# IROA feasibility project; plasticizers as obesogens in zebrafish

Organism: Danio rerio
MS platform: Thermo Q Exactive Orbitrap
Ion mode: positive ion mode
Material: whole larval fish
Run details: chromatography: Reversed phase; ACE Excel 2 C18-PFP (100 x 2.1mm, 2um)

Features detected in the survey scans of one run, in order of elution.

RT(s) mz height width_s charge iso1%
40 217.937 4.7e4 1 - -
40 292.198 4.1e5 1 - -
40 174.895 3.1e5 1 - -
40 179.982 3.1e5 2 - -
40 208.083 1.9e5 2 - -
40 129.014 9.1e4 2 - -
40 291.999 8.1e4 1 - -
40 190.003 7.6e4 2 - -
40 144.005 6.5e4 1 - -
40 349.229 3.3e5 1 - -
40 154.058 2.1e5 2 - -
40 323.074 1.4e5 2 - -
40 171.017 1.4e5 2 - -
40 323.032 9.3e4 2 - -
40 136.940 7.6e4 2 - -
40 271.059 7.1e4 2 - -
40 206.082 6.7e4 1 - -
40 95.060 6.3e4 2 - -
40 389.977 6.0e4 1 - -
41 142.550 3.7e5 2 - -
41 151.555 3.7e5 2 2 13
41 132.071 3.3e5 2 - -
41 171.025 2.6e5 1 - -
41 283.018 2.5e5 3 - -
41 169.097 2.5e5 2 - -
41 82.052 2.2e5 2 - -
41 70.065 1.8e5 2 - -
41 298.992 1.6e5 2 - -
41 223.074 1.6e5 2 - -
41 86.065 1.6e5 2 - -
41 182.533 1.1e5 1 - -
41 113.053 8.5e4 2 - -
41 179.514 8.2e4 2 - -
41 241.974 7.8e4 2 - -
41 211.940 7.6e4 2 - -
41 81.044 7.5e4 2 - -
41 112.087 7.5e4 2 - -
41 132.076 6.3e4 1 - -
41 133.544 5.9e4 1 - -
41 239.935 5.6e4 2 - -
41 145.097 4.8e4 2 - -
41 283.045 4.7e4 1 - -
41 163.977 3.7e5 1 - -
41 87.055 2.1e5 2 - -
41 366.079 2.0e5 1 - -
41 172.952 1.7e5 2 - -
41 223.963 1.6e5 3 - -
41 262.140 1.5e5 2 - -
41 279.047 1.3e5 2 - -
41 218.983 1.2e5 3 - -
41 284.078 1.1e5 2 - -
41 107.493 1.1e5 1 - -
41 151.087 1.1e5 2 - -
41 336.069 1.0e5 2 - -
41 129.576 9.4e4 1 - -
41 131.064 8.4e4 2 - -
41 210.932 8.2e4 3 - -
41 158.092 8.0e4 2 - -
41 203.129 7.4e4 2 - -
41 421.009 6.9e4 1 - -
41 186.101 6.6e4 2 - -
41 257.124 6.2e4 1 - -
41 182.936 5.8e4 3 - -
41 339.949 5.7e4 1 - -
41 294.905 5.6e4 2 - -
41 116.498 5.5e4 3 - -
41 124.087 5.4e4 1 - -
41 174.016 5.4e4 1 - -
41 79.520 5.2e4 3 - -
41 213.978 5.0e4 2 - -
41 111.012 4.9e4 1 - -
41 518.984 4.6e4 1 - -
41 193.082 3.9e5 2 - -
41 154.941 3.6e5 3 - -
41 136.931 3.4e5 3 - -
41 252.917 2.7e5 2 - -
41 121.012 2.5e5 3 - -
41 275.934 2.3e5 2 - -
41 332.884 1.7e5 1 - -
41 128.006 1.5e5 2 - -
41 430.860 1.4e5 1 - -
41 207.005 1.4e5 2 - -
41 234.907 1.3e5 2 - -
41 112.006 1.2e5 4 - -
41 187.118 1.2e5 1 - -
41 130.097 1.0e5 2 - -
41 234.956 8.6e4 2 - -
41 107.047 7.9e4 1 - -
41 181.070 7.3e4 2 - -
41 122.081 6.9e4 1 - -
41 270.929 6.8e4 1 - -
41 350.894 6.7e4 1 - -
41 130.509 5.5e4 1 - -
41 151.990 5.0e4 1 - -
41 437.926 4.7e4 1 - -
41 201.054 2.6e5 1 - -
41 109.029 2.2e5 3 - -
41 113.107 1.9e5 2 - -
41 149.487 1.4e5 1 - -
41 273.048 1.4e5 2 - -
41 291.907 1.3e5 2 - -
41 116.995 9.0e4 2 - -
41 267.040 9.0e4 1 - -
41 176.962 7.8e4 1 - -
41 147.476 6.7e4 2 - -
41 236.927 6.5e4 2 - -
41 457.899 6.0e4 1 - -
41 348.856 5.6e4 1 - -
41 219.948 4.8e4 1 - -
42 116.011 3.4e5 2 - -
42 155.043 2.9e5 2 - -
42 243.026 2.4e5 2 - -
42 251.035 2.3e5 2 - -
42 216.063 2.1e5 2 - -
42 145.061 2.0e5 2 - -
42 120.077 1.4e5 1 - -
42 200.947 1.1e5 3 - -
42 132.520 8.8e4 3 - -
42 278.062 8.2e4 2 - -
42 185.960 7.2e4 2 - -
42 140.482 7.2e4 1 - -
42 293.944 5.6e4 2 - -
42 295.077 5.4e4 2 - -
42 259.058 2.1e5 2 - -
42 223.998 2.0e5 2 - -
42 140.011 2.0e5 2 - -
42 171.005 1.9e5 3 - -
42 170.011 1.3e5 2 - -
42 169.986 7.6e4 2 - -
42 359.921 6.9e4 2 - -
42 127.021 6.6e4 2 - -
42 394.074 6.0e4 1 - -
42 322.115 5.7e4 1 - -
42 192.987 5.2e4 1 - -
42 279.956 5.2e4 1 - -
42 158.021 5.1e4 1 - -
42 258.074 4.9e4 1 - -
42 237.016 4.7e4 1 - -
42 225.015 1.2e5 3 - -
42 195.003 1.1e5 2 - -
42 185.053 5.2e4 1 - -
42 74.023 2.4e5 3 - -
42 84.064 1.0e5 4 - -
42 108.011 8.1e4 2 - -
42 129.066 7.7e4 3 - -
42 229.906 7.7e4 2 - -
42 185.032 2.8e5 2 - -
42 215.069 2.7e5 1 - -
42 380.977 1.1e5 2 - -
42 245.079 1.0e5 2 - -
42 164.075 6.7e4 2 - -
42 262.068 5.9e4 1 - -
42 408.012 5.5e4 1 - -
42 350.083 5.2e4 1 - -
42 111.055 5.1e4 4 - -
42 478.951 5.0e4 1 - -
42 135.042 5.0e4 2 - -
43 170.092 4.0e5 2 1 8
43 283.000 1.5e5 2 - -
43 151.047 1.2e5 1 - -
43 113.023 5.3e4 1 - -
43 253.008 4.8e4 2 - -
43 228.071 4.7e4 2 - -
43 106.086 2.4e5 2 - -
43 142.048 1.9e5 4 - -
43 119.081 1.4e5 2 - -
43 140.995 1.1e5 3 - -
43 429.067 5.5e4 1 - -
43 233.026 4.9e4 2 - -
43 175.143 3.5e5 1 - -
43 231.028 1.7e5 2 - -
43 172.957 1.5e5 2 - -
43 293.145 1.1e5 1 - -
43 206.124 7.7e4 1 - -
43 91.052 7.4e4 2 - -
43 414.971 4.7e4 1 - -
43 269.018 1.9e5 2 - -
43 168.006 1.5e5 2 - -
43 316.994 1.1e5 2 - -
43 131.047 9.7e4 3 - -
43 270.118 9.4e4 1 - -
43 159.001 8.7e4 2 - -
43 208.982 8.4e4 2 - -
43 204.056 7.6e4 3 - -
43 191.040 6.7e4 2 - -
43 76.076 6.6e4 2 - -
43 75.031 6.2e4 2 - -
43 115.050 6.0e4 6 - -
43 93.065 4.8e4 2 - -
43 149.940 4.7e4 1 - -
43 145.050 3.4e5 2 - -
43 206.055 1.1e5 2 - -
43 220.093 1.0e5 3 - -
43 219.026 7.9e4 3 - -
43 121.062 7.7e4 2 - -
43 280.995 6.3e4 2 - -
43 174.953 6.0e4 2 - -
43 172.520 5.6e4 1 - -
44 180.087 3.9e5 2 - -
44 130.526 3.5e5 2 - -
44 85.028 3.0e5 4 - -
44 163.060 1.6e5 2 - -
44 148.536 1.6e5 2 - -
44 285.119 1.6e5 3 - -
44 140.033 1.3e5 2 - -
44 150.038 9.0e4 2 - -
44 160.044 6.0e4 3 - -
44 114.066 5.1e4 6 - -
44 265.023 2.6e5 2 - -
44 152.038 1.6e5 2 - -
44 141.032 9.0e4 2 - -
44 123.044 6.0e4 7 - -
44 138.512 4.8e4 1 - -
44 151.039 2.2e5 2 2 18
44 190.082 1.3e5 4 - -
44 287.063 6.9e4 1 - -
44 332.076 6.1e4 1 - -
44 214.091 5.0e4 3 - -
44 141.527 4.8e4 1 - -
44 89.035 1.8e5 352 - -
44 128.023 9.8e4 2 - -
44 119.018 9.7e4 2 - -
44 164.029 7.3e4 2 - -
44 366.070 6.2e4 1 - -
44 121.520 5.8e4 2 - -
44 167.092 5.6e4 2 - -
44 98.512 2.0e5 3 - -
44 131.034 1.7e5 2 - -
44 134.081 1.5e5 3 - -
44 138.581 1.2e5 2 - -
44 229.031 9.6e4 3 - -
44 284.105 9.6e4 2 - -
44 152.031 9.0e4 4 - -
44 119.045 6.0e4 3 - -
45 149.057 3.0e5 2 - -
45 259.114 1.1e5 2 - -
45 83.022 1.0e5 3 - -
45 161.526 8.5e4 3 - -
45 173.034 8.0e4 2 - -
45 157.537 6.2e4 1 - -
45 117.029 5.5e4 2 - -
45 121.072 1.5e5 2 - -
45 333.060 1.1e5 2 - -
45 326.107 1.1e5 2 - -
45 216.072 1.1e5 2 - -
45 224.076 1.0e5 2 - -
45 221.076 9.8e4 3 - -
45 160.987 7.7e4 2 - -
45 152.520 7.1e4 2 - -
45 186.007 7.0e4 2 - -
45 227.034 6.5e4 2 - -
45 232.012 6.3e4 2 - -
45 128.071 5.2e4 4 - -
45 142.976 1.1e5 2 - -
45 199.044 1.0e5 2 - -
45 204.017 8.8e4 3 - -
45 124.526 7.7e4 2 - -
45 184.003 5.8e4 2 - -
45 194.102 4.8e4 2 - -
45 204.097 1.7e5 2 - -
45 134.056 1.0e5 2 - -
45 120.514 5.4e4 2 - -
45 133.531 5.0e4 2 - -
45 161.092 1.4e5 2 - -
45 164.109 1.1e5 2 - -
45 75.026 1.0e5 2 - -
45 89.107 5.5e4 3 - -
45 307.125 4.7e4 2 - -
46 189.134 3.8e5 2 1 10
46 198.084 3.6e5 1 - -
46 191.066 2.2e5 2 - -
46 150.112 2.1e5 2 - -
46 204.009 1.8e5 1 - -
46 248.087 1.1e5 2 - -
46 331.098 1.1e5 1 - -
46 490.176 9.7e4 2 - -
46 353.080 7.5e4 1 - -
46 280.092 7.4e4 2 - -
46 214.058 6.1e4 1 - -
46 113.071 5.9e4 3 - -
46 278.054 5.0e4 1 - -
46 136.097 3.1e5 1 - -
46 132.022 6.5e4 2 - -
46 123.998 5.6e4 2 - -
46 177.007 3.9e5 2 - -
46 119.034 2.1e5 2 - -
46 207.097 1.9e5 3 - -
46 192.979 1.6e5 2 - -
46 76.076 1.4e5 2 - -
46 75.044 1.3e5 2 - -
46 530.151 6.9e4 1 - -
46 205.070 6.4e4 2 - -
46 131.001 5.7e4 2 - -
46 164.128 3.0e5 2 - -
46 112.028 2.6e5 2 - -
46 126.523 1.2e5 2 - -
46 117.518 8.9e4 3 - -
46 306.213 7.7e4 1 - -
46 116.037 6.5e4 2 - -
46 93.020 6.3e4 2 - -
46 91.039 5.9e4 2 - -
46 134.023 5.8e4 1 - -
46 220.997 5.6e4 2 - -
46 130.017 4.7e4 2 - -
47 93.055 3.1e5 2 - -
47 237.062 2.0e5 1 2 20
47 177.134 1.4e5 1 - -
47 107.031 1.1e5 2 - -
47 191.972 4.8e4 2 - -
47 84.015 4.8e4 2 - -
47 175.144 2.6e5 2 - -
47 237.180 2.5e5 1 - -
47 143.063 1.5e5 2 - -
47 146.081 1.2e5 3 - -
47 191.038 7.1e4 3 - -
47 150.979 6.6e4 2 - -
47 219.170 5.4e4 1 - -
47 427.076 5.1e4 2 - -
47 310.112 3.9e5 2 1 13
47 168.990 2.1e5 2 - -
47 220.557 1.4e5 2 - -
47 281.207 1.3e5 1 - -
47 113.034 7.6e4 3 - -
47 366.107 6.8e4 2 - -
47 200.044 2.7e5 3 - -
47 273.120 2.6e5 1 - -
47 291.130 2.4e5 2 1 8
47 356.075 1.6e5 2 - -
47 352.245 9.0e4 1 - -
47 145.026 6.5e4 1 - -
47 126.053 6.0e4 3 - -
47 105.067 5.3e4 1 - -
47 332.093 5.0e4 2 - -
47 152.584 4.7e4 1 - -
47 234.108 9.0e4 5 - -
47 292.103 8.9e4 2 - -
47 143.579 8.7e4 2 - -
47 172.082 7.4e4 2 - -
47 274.092 6.4e4 2 - -
47 148.096 5.4e4 2 - -
47 189.087 5.1e4 3 - -
48 137.527 3.4e5 2 - -
48 195.047 1.4e5 2 - -
48 202.039 9.3e4 2 - -
48 243.004 7.1e4 1 - -
48 126.019 7.0e4 2 - -
48 128.951 4.9e4 3 - -
48 132.102 4.7e4 2 - -
48 116.046 3.7e5 2 - -
48 181.033 2.9e5 2 - -
48 114.055 1.1e5 6 - -
48 173.041 6.6e4 7 - -
48 136.508 6.6e4 1 - -
48 117.013 6.9e4 1 - -
48 119.516 6.4e4 2 - -
48 106.110 1.4e5 1 - -
48 198.097 1.1e5 2 - -
48 149.034 5.4e4 2 - -
48 101.528 9.9e4 8 - -
48 198.062 9.2e4 2 - -
48 91.524 6.9e4 2 - -
48 222.096 5.6e4 2 - -
49 105.104 2.8e5 3 - -
49 169.013 1.4e5 2 - -
49 231.011 6.4e4 2 - -
49 240.071 2.3e5 2 1 8
49 139.531 1.9e5 2 - -
49 117.055 1.7e5 2 - -
49 203.052 1.4e5 2 - -
49 245.026 1.2e5 2 - -
49 151.512 8.8e4 2 - -
49 193.989 8.2e4 104 - -
49 148.043 5.4e4 1 - -
49 177.087 4.0e5 3 1 6
49 187.024 3.7e5 2 1 5
49 163.060 2.6e5 3 - -
49 160.518 1.7e5 2 - -
49 207.207 1.1e5 2 - -
49 79.520 1.0e5 9 - -
49 191.018 9.1e4 2 - -
49 130.526 8.5e4 2 - -
49 222.060 6.1e4 2 - -
49 154.967 5.3e4 27 - -
49 145.577 5.0e4 2 - -
49 115.087 2.1e5 2 - -
49 150.022 8.6e4 2 - -
49 81.014 7.2e4 2 - -
49 99.044 5.6e4 5 - -
49 153.510 5.4e4 1 - -
49 182.048 1.7e5 2 - -
49 226.055 9.7e4 3 - -
49 298.096 7.5e4 2 - -
50 243.183 2.3e5 2 1 7
50 333.074 8.2e4 3 - -
50 487.164 7.9e4 3 - -
50 262.102 6.9e4 2 - -
50 97.969 6.1e4 6 - -
50 292.577 5.1e4 2 - -
50 205.081 1.1e5 5 - -
50 106.114 5.4e4 3 - -
